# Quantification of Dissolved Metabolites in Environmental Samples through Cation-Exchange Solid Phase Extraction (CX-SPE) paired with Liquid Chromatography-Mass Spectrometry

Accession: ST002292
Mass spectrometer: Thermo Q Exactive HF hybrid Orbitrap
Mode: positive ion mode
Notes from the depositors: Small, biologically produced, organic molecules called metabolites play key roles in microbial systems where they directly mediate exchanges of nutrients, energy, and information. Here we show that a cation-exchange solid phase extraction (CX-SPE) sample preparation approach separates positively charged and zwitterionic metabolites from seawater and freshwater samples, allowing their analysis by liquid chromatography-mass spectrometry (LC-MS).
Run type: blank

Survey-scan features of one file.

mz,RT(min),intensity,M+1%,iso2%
91.055,0.04,1.3e6,-,-
95.050,0.04,7.7e5,-,-
297.083,0.04,4.9e5,-,-
83.086,0.04,4.5e5,-,-
71.050,0.04,3.6e5,-,-
121.101,0.04,3.5e5,-,-
107.086,0.04,3.5e5,-,-
81.071,0.04,2.6e5,-,-
105.070,0.04,2.5e5,-,-
95.086,0.04,2.3e5,-,-
136.022,0.04,2.2e5,-,-
149.045,0.04,2.1e5,-,-
119.086,0.04,2.0e5,-,-
109.102,0.04,1.9e5,-,-
135.117,0.04,1.9e5,-,-
142.004,0.04,1.9e5,-,-
89.060,0.04,1.8e5,-,-
170.027,0.04,1.8e5,-,-
97.102,0.04,1.8e5,-,-
159.011,0.04,1.6e5,-,-
391.285,0.06,7.3e5,29,-
84.056,0.09,2.2e7,-,-
85.040,0.09,1.8e7,-,-
123.079,0.09,1.2e7,-,-
124.087,0.09,1.2e7,6,1
158.027,0.09,1.1e7,6,4
81.045,0.09,4.6e6,-,-
126.066,0.09,3.3e6,-,-
66.035,0.09,3.0e6,-,-
141.001,0.09,3.0e6,-,-
107.061,0.09,2.3e6,-,-
68.050,0.09,1.5e6,-,-
77.039,0.09,1.3e6,-,-
137.082,0.09,1.1e6,-,-
212.074,0.09,9.5e5,-,-
99.056,0.09,9.2e5,-,-
149.082,0.09,7.2e5,-,-
112.063,0.09,5.9e5,-,-
125.071,0.09,5.1e5,-,-
100.040,0.09,3.9e5,-,-
93.045,0.09,3.6e5,-,-
62.024,0.09,2.9e5,-,-
96.056,0.09,2.5e5,-,-
69.045,0.09,2.5e5,-,-
72.045,0.09,2.4e5,-,-
95.025,0.09,2.3e5,-,-
97.040,0.09,2.2e5,-,-
140.082,0.09,2.1e5,-,-
167.093,0.09,2.1e5,-,-
60.045,0.11,8.8e5,-,-
98.072,0.11,7.2e5,-,-
125.082,0.11,3.3e5,-,-
74.097,0.13,3.2e7,-,-
72.082,0.13,2.6e6,-,-
88.076,0.13,2.5e6,-,-
87.092,0.13,2.0e6,-,-
97.077,0.13,1.4e6,-,-
99.092,0.13,1.4e6,-,-
100.113,0.13,7.3e5,-,-
85.077,0.13,6.9e5,-,-
231.116,0.13,5.7e5,-,-
98.097,0.13,2.1e5,-,-
67.042,0.13,1.9e5,-,-
117.066,0.13,1.5e5,-,-
296.046,0.14,2.2e6,4,-
270.149,0.14,1.8e6,-,-
338.342,0.14,1.0e6,25,-
102.092,0.14,8.4e5,7,-
428.276,0.14,7.4e5,25,5
101.071,0.14,6.8e5,-,-
257.154,0.14,4.7e5,9,-
382.131,0.14,4.4e5,9,-
177.055,0.14,4.0e5,-,-
341.104,0.14,3.2e5,-,-
61.040,0.14,3.1e5,-,-
256.133,0.14,2.7e5,-,-
126.103,0.14,2.7e5,-,-
73.040,0.14,2.5e5,-,-
153.090,0.14,2.0e5,-,-
396.395,0.14,1.8e5,23,-
129.066,0.14,1.5e5,-,-
285.181,0.14,1.5e5,-,-
149.024,0.16,1.3e6,8,-
194.085,0.16,3.8e5,10,-
223.097,0.16,2.9e5,15,-
269.035,0.16,2.3e5,-,-
75.056,0.16,2.3e5,-,-
95.019,0.19,3.4e5,-,-
309.041,0.21,3.2e6,4,-
92.037,0.21,2.6e6,6,-
354.099,0.21,6.8e5,-,-
94.066,0.21,1.7e5,-,-
130.159,0.22,2.3e5,-,-
441.271,0.22,2.1e5,25,-
128.954,0.35,2.1e5,-,-
75.056,0.38,2.9e5,-,-
367.094,0.40,8.5e6,-,-
340.084,0.40,1.7e5,-,-
118.087,0.41,2.5e5,-,-
87.056,0.43,3.3e5,-,-
128.954,0.57,2.1e5,-,-
100.076,0.59,5.0e5,-,-
444.380,0.59,1.8e5,-,-
130.159,0.60,2.6e5,-,-
75.056,0.67,2.9e5,-,-
125.082,0.97,4.8e5,7,-
91.030,0.99,2.9e5,-,-
445.166,1.02,5.0e5,-,-
368.099,1.03,5.5e5,-,-
75.100,1.17,1.8e5,-,-
75.056,1.19,2.9e5,-,-
411.990,1.21,1.7e5,-,-
429.016,1.22,1.7e5,-,-
75.056,1.25,2.6e5,-,-
128.954,1.27,1.6e5,-,-
453.149,1.35,1.7e5,26,-
336.196,1.38,1.1e6,23,2
721.508,1.38,1.7e5,53,-
440.153,1.41,4.7e5,23,-
356.132,1.42,2.0e5,28,-
386.154,1.44,3.9e5,26,-
247.133,1.44,3.4e5,16,-
328.101,1.45,3.6e6,21,4
473.265,1.45,2.2e5,33,-
283.133,1.47,1.6e6,20,2
265.123,1.47,1.5e6,-,-
328.191,1.47,1.1e6,22,-
341.186,1.47,6.4e5,23,6
233.118,1.49,2.7e5,13,-
341.219,1.49,1.6e5,-,-
280.134,1.50,2.6e6,19,2
237.128,1.50,1.3e6,21,-
227.103,1.50,2.3e5,-,-
266.126,1.52,2.7e5,-,-
292.100,1.52,2.6e5,-,-
305.115,1.52,1.7e5,-,-
300.159,1.53,4.2e5,23,-
281.118,1.53,2.4e5,-,-
312.159,1.53,1.6e5,-,-
287.164,1.53,1.5e5,-,-
237.091,1.55,2.4e6,18,-
255.102,1.55,1.5e6,17,-
219.101,1.55,2.2e5,-,-
277.084,1.56,3.2e5,21,-
314.175,1.56,2.2e5,-,-
269.117,1.56,2.1e5,-,-
300.069,1.58,4.1e7,17,4
358.122,1.58,3.1e6,22,4
269.154,1.58,1.4e6,21,-
327.207,1.58,5.2e5,23,-
314.212,1.58,4.6e5,23,-
322.051,1.58,4.6e5,20,-
284.222,1.58,2.9e5,-,-
261.149,1.58,2.6e5,16,-
331.248,1.58,2.3e5,-,-
100.113,1.58,1.9e5,-,-
316.191,1.58,1.8e5,-,-
297.163,1.58,1.8e5,-,-
273.149,1.58,1.6e5,-,-
275.164,1.58,1.5e5,-,-
275.128,1.58,1.5e5,-,-
233.154,1.59,3.1e5,16,16
259.133,1.59,2.3e5,20,-
309.227,1.61,4.9e5,-,-
276.196,1.61,2.6e5,-,-
239.111,1.61,2.5e5,-,-
264.196,1.61,2.0e5,-,-
217.123,1.61,1.8e5,-,-
326.254,1.61,1.7e5,-,-
318.171,1.61,1.6e5,-,-
245.118,1.61,1.4e5,-,-
183.078,1.62,2.2e6,8,-
286.180,1.62,4.0e5,22,-
155.047,1.62,2.8e5,-,-
244.191,1.62,2.6e5,-,-
251.107,1.62,1.8e5,-,-
224.201,1.62,1.7e5,-,-
199.181,1.64,1.3e6,12,-
98.985,1.64,1.1e6,-,-
140.011,1.64,2.6e5,-,-
313.142,1.64,2.6e5,-,-
302.176,1.64,1.9e5,-,-
163.076,1.64,1.7e5,-,-
310.239,1.64,1.6e5,-,-
274.144,1.64,1.5e5,-,-
262.144,1.64,1.5e5,-,-
371.195,1.64,1.5e5,-,-
308.222,1.64,1.5e5,-,-
207.159,1.66,3.1e5,-,-
217.107,1.66,1.6e5,-,-
262.180,1.66,1.4e5,-,-
219.138,1.67,2.3e5,-,-
264.069,1.69,2.3e6,13,4
251.186,1.69,8.4e5,12,-
240.196,1.69,3.8e5,-,-
205.123,1.69,3.2e5,-,-
248.165,1.69,2.2e5,-,-
250.180,1.69,2.1e5,-,-
225.095,1.69,1.9e5,-,-
113.060,1.69,1.8e5,-,-
167.107,1.69,1.8e5,-,-
322.122,1.69,1.5e5,-,-
144.138,1.70,5.3e5,-,-
163.133,1.72,8.2e6,9,1
180.160,1.72,1.4e6,9,-
107.071,1.72,1.2e6,6,-
89.060,1.72,5.1e5,-,-
130.087,1.72,2.2e5,-,-
191.107,1.73,4.1e5,12,-
178.123,1.73,2.1e5,-,-
142.123,1.73,2.0e5,-,-
230.175,1.73,1.5e5,-,-
210.186,1.75,4.2e5,12,-
222.149,1.75,3.4e5,-,-
232.170,1.75,2.5e5,19,-
228.196,1.75,2.3e5,-,-
130.123,1.75,2.0e5,-,-
246.149,1.75,1.7e5,-,-
282.207,1.75,1.7e5,-,-
197.100,1.75,1.7e5,-,-
189.091,1.75,1.7e5,-,-
171.149,1.78,5.4e6,10,-
226.180,1.78,8.6e5,13,-
73.066,1.78,3.3e5,-,-
229.203,1.78,3.0e5,-,-
149.117,1.78,2.5e5,-,-
209.100,1.78,2.1e5,-,-
153.091,1.78,1.8e5,-,-
260.165,1.78,1.5e5,-,-
208.170,1.78,1.5e5,-,-
196.170,1.80,6.6e6,12,1
194.154,1.80,8.0e5,14,-
200.165,1.80,5.8e5,11,-
254.223,1.80,3.9e5,17,-
198.186,1.80,3.9e5,13,-
204.139,1.80,3.8e5,13,-
214.180,1.80,3.8e5,-,-
172.133,1.80,3.7e5,-,-
476.307,1.80,3.5e5,23,-
163.112,1.80,2.5e5,-,-
236.165,1.80,2.3e5,-,-
109.102,1.80,2.0e5,-,-
234.149,1.80,2.0e5,-,-
294.207,1.80,1.8e5,-,-
280.191,1.80,1.6e5,-,-
150.092,1.80,1.5e5,-,-
244.134,1.80,1.4e5,-,-
156.139,1.83,3.4e5,-,-
179.064,1.83,3.2e5,-,-
238.180,1.83,2.3e5,-,-
122.097,1.83,1.6e5,-,-
184.170,1.84,1.6e7,12,1
432.281,1.84,7.3e5,21,-
187.076,1.84,3.7e5,14,-
161.060,1.84,3.3e5,-,-
198.149,1.84,2.6e5,-,-
158.097,1.84,1.6e5,-,-
238.202,1.84,1.5e5,-,-
182.154,1.86,2.2e6,12,-
388.255,1.86,1.4e6,19,-
208.134,1.86,4.3e5,-,-
193.144,1.86,4.1e5,-,-
215.053,1.86,3.2e5,14,-
206.118,1.86,2.6e5,-,-
176.107,1.86,2.0e5,-,-
139.076,1.87,7.4e5,9,-
149.096,1.87,6.6e5,11,-
135.102,1.87,6.3e5,-,-
135.081,1.87,5.4e5,10,-
186.149,1.87,4.8e5,-,-
212.165,1.87,3.0e5,12,-
302.197,1.89,2.3e6,15,2
202.217,1.89,1.9e5,-,-
344.228,1.90,2.2e6,16,-
327.201,1.90,3.2e5,17,-
216.102,1.90,1.5e5,-,-
173.060,1.92,2.6e6,12,-
168.139,1.92,3.9e5,11,-
180.139,1.94,9.3e5,14,-
162.092,1.94,3.0e5,-,-
190.123,1.94,2.6e5,-,-
210.149,1.94,2.2e5,-,-
166.087,1.95,9.4e5,10,-
188.107,1.95,3.8e5,-,-
187.144,1.95,2.3e5,-,-
219.057,1.95,1.9e5,-,-
300.202,1.97,2.4e6,15,-
283.175,1.97,1.3e6,13,8
121.065,1.97,1.5e5,-,-
154.123,1.97,1.5e5,-,-
184.134,2.00,1.0e6,11,-
148.076,2.00,2.7e5,-,-
317.128,2.01,1.3e6,13,-
296.046,2.01,4.5e5,-,-
244.986,2.01,2.9e5,-,-
428.276,2.01,2.3e5,21,-
226.090,2.01,2.3e5,-,-
441.271,2.01,1.8e5,-,-
239.149,2.03,3.9e6,11,3
256.176,2.03,1.3e6,11,-
166.123,2.03,1.2e6,10,-
194.118,2.03,3.6e5,-,-
284.207,2.03,1.7e5,-,-
298.155,2.05,1.5e5,-,-
100.076,2.08,1.4e6,4,-
117.103,2.08,7.3e5,5,-
80.050,2.08,1.6e5,-,-
140.107,2.09,1.4e6,9,-
453.344,2.11,5.7e5,28,-
174.092,2.11,2.8e5,-,-
114.092,2.12,5.9e6,7,-
194.064,2.12,7.4e5,12,6
126.092,2.12,3.2e5,-,-
112.076,2.12,2.2e5,-,-
164.107,2.12,1.7e5,-,-
402.234,2.12,1.6e5,23,-
152.107,2.14,5.8e5,11,-
212.149,2.14,5.3e5,-,-
195.123,2.15,4.2e6,8,-
303.113,2.15,5.9e5,11,-
240.181,2.15,3.2e5,-,-
230.970,2.15,1.7e5,-,-
138.092,2.17,7.7e5,9,-
125.071,2.18,4.9e5,-,-
257.027,2.20,1.5e5,-,-
160.076,2.21,2.6e6,10,-
155.118,2.21,2.6e5,-,-
358.208,2.23,2.6e5,-,-
254.118,2.23,1.9e5,-,-
227.176,2.25,1.5e6,13,-
180.102,2.25,5.7e5,-,-
285.229,2.25,5.5e5,16,-
124.076,2.25,5.4e5,-,-
211.144,2.25,3.8e5,-,-
110.061,2.25,3.6e5,-,-
239.139,2.25,2.7e5,12,-
232.097,2.25,2.6e5,-,-
220.097,2.25,2.5e5,-,-
202.087,2.25,2.3e5,-,-
140.034,2.25,2.2e5,-,-
132.102,2.25,1.9e5,-,-
158.118,2.25,1.9e5,-,-
187.144,2.25,1.8e5,-,-
188.071,2.25,1.5e5,-,-
137.071,2.25,1.5e5,-,-
166.087,2.26,3.7e6,10,-
151.097,2.26,2.8e6,6,-
152.071,2.26,1.7e6,8,-
168.123,2.26,1.0e6,-,-
246.113,2.26,6.4e5,-,-
314.181,2.26,4.6e5,-,-
421.093,2.26,4.4e5,29,-
228.123,2.26,4.3e5,-,-
196.155,2.26,3.9e5,-,-
74.061,2.26,3.4e5,-,-
89.060,2.26,2.7e5,-,-
439.122,2.26,2.6e5,30,-
190.086,2.26,2.4e5,-,-
199.108,2.26,2.4e5,-,-
206.081,2.26,2.3e5,-,-
174.055,2.26,2.3e5,-,-
103.087,2.26,2.3e5,-,-
194.081,2.26,2.0e5,-,-
168.102,2.26,1.9e5,-,-
363.238,2.26,1.9e5,-,-
224.128,2.26,1.9e5,-,-
320.186,2.26,1.9e5,-,-
191.071,2.26,1.9e5,-,-
196.097,2.26,1.8e5,-,-
210.113,2.26,1.8e5,-,-
208.097,2.26,1.7e5,-,-
218.082,2.26,1.7e5,-,-
156.102,2.26,1.7e5,-,-
130.087,2.26,1.7e5,-,-
224.092,2.26,1.6e5,-,-
135.097,2.26,1.6e5,-,-
176.071,2.26,1.6e5,-,-
154.086,2.26,1.6e5,-,-
421.111,2.26,1.5e5,-,-
174.113,2.26,1.5e5,-,-
124.087,2.28,2.6e6,6,-
125.082,2.28,8.7e5,-,-
85.077,2.28,4.2e5,-,-
98.072,2.28,4.0e5,-,-
456.148,2.28,2.5e5,27,-
197.129,2.28,2.3e5,-,-
330.264,2.28,1.9e5,-,-
187.108,2.28,1.7e5,-,-
171.113,2.29,2.1e6,-,-
138.055,2.29,4.1e5,-,-
170.118,2.29,3.2e5,-,-
188.128,2.29,2.4e5,-,-
253.128,2.29,2.2e5,-,-
109.077,2.31,3.1e5,-,-
246.182,2.31,1.6e5,-,-
110.072,2.33,2.8e5,-,-
95.061,2.37,3.4e6,-,-
75.056,2.37,2.9e5,-,-
111.056,2.37,1.9e5,-,-
225.208,2.37,1.8e5,-,-
